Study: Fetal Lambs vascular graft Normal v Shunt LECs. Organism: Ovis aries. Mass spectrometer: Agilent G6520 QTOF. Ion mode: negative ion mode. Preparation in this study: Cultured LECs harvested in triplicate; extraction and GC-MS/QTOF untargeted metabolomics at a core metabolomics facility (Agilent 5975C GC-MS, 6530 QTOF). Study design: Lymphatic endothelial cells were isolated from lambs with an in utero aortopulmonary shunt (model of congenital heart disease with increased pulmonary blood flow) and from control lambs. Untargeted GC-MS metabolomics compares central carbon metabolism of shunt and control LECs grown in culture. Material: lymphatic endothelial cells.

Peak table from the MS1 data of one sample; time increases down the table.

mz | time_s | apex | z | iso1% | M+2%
547.055 | 976 | 8.9e2 | - | - | -
254.901 | 977 | 1.7e3 | - | - | -
300.988 | 977 | 1.3e3 | - | - | -
216.913 | 977 | 1.2e3 | - | - | -
256.895 | 977 | 1.1e3 | - | - | -
311.168 | 977 | 8.2e2 | - | - | -
198.999 | 978 | 1.5e3 | - | - | -
434.865 | 978 | 1.0e3 | - | - | -
209.006 | 978 | 7.9e2 | - | - | -
291.032 | 979 | 1.2e3 | - | - | -
408.979 | 979 | 1.2e3 | - | - | -
134.914 | 979 | 1.0e3 | - | - | -
258.919 | 980 | 1.4e3 | - | - | -
330.892 | 980 | 1.2e3 | - | - | -
408.857 | 981 | 1.1e3 | - | - | -
222.025 | 981 | 8.8e2 | - | - | -
348.906 | 982 | 1.4e3 | - | - | -
198.956 | 982 | 1.3e3 | - | - | -
300.991 | 982 | 1.1e3 | - | - | -
272.882 | 982 | 7.9e2 | - | - | -
444.901 | 983 | 8.2e2 | - | - | -
232.926 | 984 | 1.4e3 | - | - | -
225.010 | 984 | 9.5e2 | - | - | -
196.878 | 985 | 9.8e2 | - | - | -
319.230 | 985 | 9.1e2 | - | - | -
416.810 | 985 | 8.7e2 | - | - | -
412.823 | 986 | 1.2e3 | - | - | -
292.893 | 986 | 8.9e2 | - | - | -
414.816 | 988 | 1.1e3 | - | - | -
325.185 | 989 | 9.5e2 | - | - | -
258.921 | 990 | 1.4e3 | - | - | -
192.882 | 990 | 1.2e3 | - | - | -
173.958 | 991 | 9.0e2 | - | - | -
172.830 | 992 | 1.1e3 | - | - | -
1031.980 | 993 | 1.5e3 | - | - | -
424.030 | 995 | 1.2e3 | - | - | -
134.047 | 995 | 1.2e3 | - | - | -
414.811 | 995 | 9.6e2 | - | - | -
252.902 | 996 | 1.2e3 | - | - | -
256.900 | 996 | 9.5e2 | - | - | -
